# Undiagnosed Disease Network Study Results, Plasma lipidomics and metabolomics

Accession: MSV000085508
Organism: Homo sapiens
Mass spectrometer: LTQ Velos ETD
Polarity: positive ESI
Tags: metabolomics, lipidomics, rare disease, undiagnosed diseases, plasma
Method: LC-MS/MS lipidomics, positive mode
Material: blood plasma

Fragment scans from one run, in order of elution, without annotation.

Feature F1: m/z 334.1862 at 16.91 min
317.2637=1000
316.2008=312
169.1565=251
215.1841=239
157.1205=204
299.1084=203
171.1263=193
115.0880=189
149.0686=149
99.1328=126
141.1597=107
123.1315=97
113.0701=93
204.1786=85

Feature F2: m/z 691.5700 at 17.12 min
184.0380=1000
185.0443=244
673.5845=113
186.0233=99
672.5569=78

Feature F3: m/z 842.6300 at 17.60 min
804.6441=1000
784.6068=576
805.5908=329
783.5773=159
782.5367=77
659.4697=61
745.5007=55
603.5828=55
502.4079=52

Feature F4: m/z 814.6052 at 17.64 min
629.6239=1000
756.6843=864
628.6552=219
673.7407=105
627.6248=104
754.5904=78
755.6408=60
796.7690=43

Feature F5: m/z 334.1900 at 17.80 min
317.2572=1000
316.2109=301
215.1956=246
171.1613=160
169.1900=160
113.1261=150
101.1148=149
97.1104=140
111.1257=138
115.1485=132
99.0674=110
149.0037=104
204.1226=102
123.1323=100

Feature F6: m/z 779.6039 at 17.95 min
719.5305=1000
720.4662=604
184.0488=333
595.5030=169
596.5042=123
761.6672=69

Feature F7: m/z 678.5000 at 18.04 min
537.4786=1000
184.0736=320
536.4738=127
678.4947=86
535.4750=81
109.1010=62
311.2954=52
209.1898=49
407.1577=47
95.0854=44

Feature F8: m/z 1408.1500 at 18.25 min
704.6328=1000
703.7386=914
887.7839=639
886.9741=577
705.6030=200
888.6831=193
886.2634=55

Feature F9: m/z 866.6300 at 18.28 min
808.7247=1000
807.7210=266
828.7996=108
848.6672=75
849.4839=48

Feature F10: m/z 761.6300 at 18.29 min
743.7852=1000
184.1373=616
621.6091=593
744.7182=494
702.7040=461
523.2936=409
578.8160=365
732.6864=355
703.6640=315
634.0807=258
701.7572=245
505.2502=235
743.1813=211
719.4089=210

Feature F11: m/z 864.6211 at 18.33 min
806.5905=1000
846.7460=147
733.6896=110

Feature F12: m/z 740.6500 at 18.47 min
184.0542=1000
710.7651=204
185.0410=198
721.7202=101
722.7612=86
599.5324=56
186.0428=56

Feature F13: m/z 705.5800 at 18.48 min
184.0734=1000
185.0770=276
186.0777=111

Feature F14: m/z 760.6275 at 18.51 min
577.5630=1000
701.5562=489
146.9819=103
184.0735=57

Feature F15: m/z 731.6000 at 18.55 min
184.0537=1000
185.0594=295
713.6836=168
186.0351=103

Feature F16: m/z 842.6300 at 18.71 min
184.0735=1000
621.4855=687
820.5224=309
146.9820=285
526.3284=263
478.3287=184
599.5073=182
624.2966=161
761.4436=156
745.4722=135
313.2724=121
282.0428=89
804.5472=73
135.1546=53

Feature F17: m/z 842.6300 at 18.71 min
804.6832=1000
784.7272=504
805.7151=232
783.8516=119

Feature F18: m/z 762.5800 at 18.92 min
184.0735=1000
186.0779=444
185.0771=416
187.0814=83
124.9999=41

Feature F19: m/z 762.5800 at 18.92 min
184.0581=1000
185.0388=518
186.0513=509
187.0342=116

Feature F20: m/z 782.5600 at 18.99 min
184.0736=1000
598.4902=596
146.9821=457
722.4830=400
576.5078=198
599.4932=192
723.4868=145
782.5611=120
597.4858=99
577.5113=59

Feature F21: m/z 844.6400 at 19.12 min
786.6672=1000
806.6346=311
785.7764=225
682.7854=108
184.1302=65
807.6724=56

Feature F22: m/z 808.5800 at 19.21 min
748.5283=1000
749.4176=172
624.5894=166

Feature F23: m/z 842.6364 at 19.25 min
783.5417=1000
784.6469=857
659.5613=127
810.9781=45

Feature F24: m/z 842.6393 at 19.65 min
783.5990=1000
782.6122=160
184.0835=156
784.6434=147
842.6466=65
550.4220=51

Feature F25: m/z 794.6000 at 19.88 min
184.0736=1000
611.5016=219
185.0770=154
146.9821=143
735.4950=139
589.5207=64
612.5056=46

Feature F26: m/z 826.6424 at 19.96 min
184.0741=1000
167.9798=366
185.9890=161
669.8234=147
347.3427=144
464.3527=142
814.8830=135
611.2637=126
626.7919=124
292.9147=120
414.4303=111
174.1908=110

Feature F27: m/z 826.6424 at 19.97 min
767.6385=1000
797.5125=732
768.7299=515
464.2004=273
808.7728=215
809.6334=209
794.8071=199
643.5785=156
681.7306=152
766.6989=136
624.8682=122
462.3740=85
791.8535=78
765.8971=76

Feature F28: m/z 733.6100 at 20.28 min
184.0733=1000
185.0769=245
186.0778=105

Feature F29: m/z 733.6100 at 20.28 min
184.0873=1000
185.0875=275
715.7352=178
186.0662=99

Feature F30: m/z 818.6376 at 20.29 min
760.7242=1000
759.7188=234
184.1091=171
758.8725=66
801.7319=50

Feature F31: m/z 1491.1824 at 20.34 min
943.6903=1000
760.6365=795
731.6624=533
774.6437=81

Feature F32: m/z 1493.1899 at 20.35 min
944.7909=1000
761.7267=777
760.6887=528
943.7645=515
732.7180=501
945.7999=488
731.7186=394
762.7163=287
733.7096=211
775.7327=90
774.7213=59

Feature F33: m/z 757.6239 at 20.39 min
184.1127=1000
629.1442=319
504.5025=291
739.7979=182
478.4517=93
698.7116=92
697.6429=88
615.9914=80
577.7864=48

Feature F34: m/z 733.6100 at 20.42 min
184.0666=1000
185.0535=300
715.6136=163
186.0197=104

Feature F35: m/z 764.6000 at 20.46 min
184.0736=1000
185.0771=442
186.0779=430
187.0814=88

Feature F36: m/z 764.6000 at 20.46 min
184.0319=1000
186.0934=540
185.0660=500
187.1722=107
637.0707=77
735.5660=49

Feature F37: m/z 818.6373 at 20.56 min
184.0734=1000
504.3455=281
526.3310=152
506.3599=132
505.3478=124
527.3333=73
124.9996=58
507.3637=57

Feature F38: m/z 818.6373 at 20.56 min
676.8707=1000
675.8739=686
504.4676=508
677.6375=469
759.6213=372
506.4246=302
505.3759=287
760.7946=243
507.4365=237
184.0912=231
666.1729=227
526.4545=187
527.4683=150
603.6394=57

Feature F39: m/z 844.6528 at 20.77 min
786.7312=1000
785.6868=244
184.1500=125
784.8480=53
659.7715=51

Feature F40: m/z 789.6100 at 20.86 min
184.0734=1000
185.0769=319
186.0776=199

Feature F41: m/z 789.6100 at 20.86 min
184.0442=1000
185.0378=344
186.0543=217

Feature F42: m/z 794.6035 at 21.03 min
184.0872=1000
653.6385=215
554.4322=126

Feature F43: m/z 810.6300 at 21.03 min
184.0735=1000
626.5209=365
146.9819=281
750.5139=235
604.5389=112
627.5245=100
751.5171=85
625.5172=55

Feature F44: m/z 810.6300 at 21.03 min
750.5795=1000
751.5353=287
184.0444=189
626.5767=160
749.6985=111
627.5518=55

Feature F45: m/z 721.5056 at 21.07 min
663.3250=1000
703.6594=676
184.2389=670
283.3191=583
597.4779=539
580.7284=415
433.4409=351
280.3013=327
702.7650=318
694.8500=286
185.1124=257
370.3917=238
393.2791=237
588.6744=222

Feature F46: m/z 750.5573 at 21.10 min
184.0733=1000
185.0768=238
146.9818=143
186.0779=86
626.5170=54
607.3923=42

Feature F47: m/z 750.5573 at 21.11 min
625.6392=1000
184.0784=861
626.6147=689
663.4791=227
185.1056=188
364.2411=90
387.2253=45
651.6239=44
732.6841=42
390.1777=42

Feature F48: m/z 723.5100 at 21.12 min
664.4507=1000
598.5749=823
625.5418=656
663.4753=646
599.5770=520
705.5995=286
706.5667=133
704.8110=90
608.5079=83
603.7361=77
662.5227=70
607.5045=59
677.3763=55
665.3343=50

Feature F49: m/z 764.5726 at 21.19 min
102.1276=1000
343.1943=118
184.0735=115
387.2896=102

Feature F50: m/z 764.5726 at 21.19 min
378.2671=1000
404.2676=761
387.3203=409
746.5748=351
479.2766=263
361.2618=138
343.1628=137
623.6774=134
459.2108=115
734.8849=86
184.0442=82
745.8796=81
480.2614=69
721.5280=67

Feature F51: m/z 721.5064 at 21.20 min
184.0735=1000
185.0773=314
186.0778=205

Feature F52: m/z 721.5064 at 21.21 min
184.0864=1000
185.1748=215
186.1737=164
663.6335=59

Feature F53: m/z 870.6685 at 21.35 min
812.7607=1000
811.7730=153
838.9012=130
184.1511=92
810.6866=74

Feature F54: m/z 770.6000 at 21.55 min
710.5859=1000
711.5281=316
184.0188=268
709.6667=97

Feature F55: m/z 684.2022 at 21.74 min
341.0180=1000
359.0287=892
355.0704=719
221.0845=472
429.0889=427
225.0431=324
149.0450=315
285.0097=213
281.0513=197
400.9851=171
266.2844=168
239.0950=158
299.0621=147
292.3001=133

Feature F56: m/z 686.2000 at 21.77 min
341.0179=1000
343.0155=983
359.0288=880
361.0264=832
149.0449=698
355.0704=648
221.0843=647
357.0681=646
342.0185=592
225.0433=531
360.0291=499
431.0876=397
356.0705=361
285.0092=315

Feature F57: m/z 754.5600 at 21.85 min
393.3200=1000
392.3325=665
394.2781=560
736.6054=472
362.2823=261
735.6259=180
363.2690=164
361.2921=156

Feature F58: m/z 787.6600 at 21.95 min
184.0874=1000
185.0814=225
769.7885=151
186.0810=86
768.8234=65

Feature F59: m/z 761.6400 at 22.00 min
184.0505=1000
185.0495=271
743.7570=156
186.1815=93
742.8296=44

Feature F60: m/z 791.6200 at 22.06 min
184.0735=1000
185.0770=273
186.0777=146
